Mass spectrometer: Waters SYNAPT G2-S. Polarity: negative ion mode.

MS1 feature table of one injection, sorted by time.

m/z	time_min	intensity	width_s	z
144.923	10.51	5.3e2	41	-
488.242	10.51	3.8e2	17	-
467.283	10.53	6.6e2	6	-
248.106	10.55	4.4e2	7	-
251.133	10.55	4.1e2	4	-
170.939	10.55	3.3e2	6	-
369.302	10.55	3.1e2	10	-
153.019	10.57	6.9e2	20	-
557.008	10.57	4.3e2	46	-
283.264	10.60	2.4e3	5	-
409.311	10.60	1.1e3	4	-
657.343	10.60	1.0e3	8	1
423.191	10.60	9.7e2	9	1
283.111	10.60	5.1e2	15	-
258.993	10.60	4.6e2	14	-
385.164	10.60	4.4e2	9	-
114.934	10.60	2.6e2	56	-
381.196	10.62	1.2e3	7	-
487.238	10.62	1.1e3	26	-
131.036	10.66	3.6e2	18	-
124.944	10.66	3.4e2	8	-
189.041	10.68	3.2e2	6	-
168.003	10.68	3.1e2	18	-
355.158	10.70	1.0e3	43	-
356.158	10.75	3.2e2	7	-
509.220	10.77	2.5e2	10	-
383.318	10.78	4.0e2	10	-
369.141	10.78	2.7e2	8	-
125.929	10.83	5.5e2	18	-
381.172	10.83	4.8e2	14	-
131.036	10.88	3.7e2	5	-
421.040	10.88	3.2e2	8	-
405.065	10.88	3.2e2	8	-
333.135	10.90	1.8e3	7	1
309.101	10.90	6.1e2	22	-
433.061	10.90	4.1e2	6	-
553.283	10.90	3.6e2	4	-
365.071	10.90	3.6e2	7	-
387.135	10.90	3.3e2	5	-
198.945	10.90	2.8e2	12	-
371.162	10.91	7.8e2	6	-
258.991	10.91	5.2e2	65	-
349.109	10.91	3.9e2	8	-
365.075	10.91	2.8e2	13	-
120.056	10.93	2.8e2	22	-
437.207	10.95	4.8e2	11	-
283.138	10.97	5.1e2	13	-
130.040	10.97	3.7e2	25	-
437.216	10.97	2.9e2	10	-
218.997	11.01	4.1e2	36	-
529.056	11.01	3.4e2	15	-
200.989	11.01	2.7e2	23	-
320.936	11.10	3.1e2	11	-
218.995	11.17	5.8e2	14	-
377.161	11.21	8.9e2	8	-
356.160	11.21	2.8e2	16	-
279.163	11.26	3.5e3	10	1
218.985	11.26	2.8e2	14	-
200.986	11.28	2.7e2	12	-
130.041	11.33	3.9e2	8	-
545.316	11.33	2.9e2	9	-
397.332	11.35	8.7e2	5	-
353.142	11.35	4.5e2	12	-
365.139	11.39	5.5e2	18	-
339.200	11.39	4.5e2	18	-
421.186	11.41	4.4e2	6	-
183.011	11.43	2.8e2	14	-
411.219	11.46	4.9e2	5	1
205.013	11.46	3.3e2	35	-
400.999	11.46	2.6e2	21	-
309.153	11.50	4.9e2	14	-
299.149	11.51	6.7e2	19	-
525.033	11.51	3.2e2	33	1
299.159	11.53	3.3e2	15	-
397.226	11.56	4.3e3	9	1
204.981	11.56	5.7e2	39	-
384.190	11.56	2.6e2	11	-
323.189	11.58	1.1e3	8	-
353.034	11.58	3.1e2	10	-
465.212	11.58	2.7e2	6	-
321.173	11.61	1.0e3	13	-
424.228	11.61	2.6e2	8	-
489.213	11.63	9.2e2	10	1
377.139	11.63	2.6e2	12	-
361.166	11.65	1.2e3	11	1
399.194	11.65	5.1e2	11	-
378.157	11.65	3.4e2	10	-
120.056	11.66	3.7e2	62	-
441.252	11.68	1.8e3	9	1
381.172	11.68	3.2e2	20	-
525.038	11.70	2.8e2	12	-
640.622	11.71	3.0e2	8	-
200.995	11.74	3.2e2	27	-
485.278	11.76	1.3e3	10	1
529.304	11.76	6.0e2	11	-
168.002	11.76	3.1e2	6	-
617.354	11.76	2.7e2	7	-
573.330	11.78	4.0e2	16	-
321.210	11.78	4.0e2	32	-
386.236	11.78	3.1e2	16	-
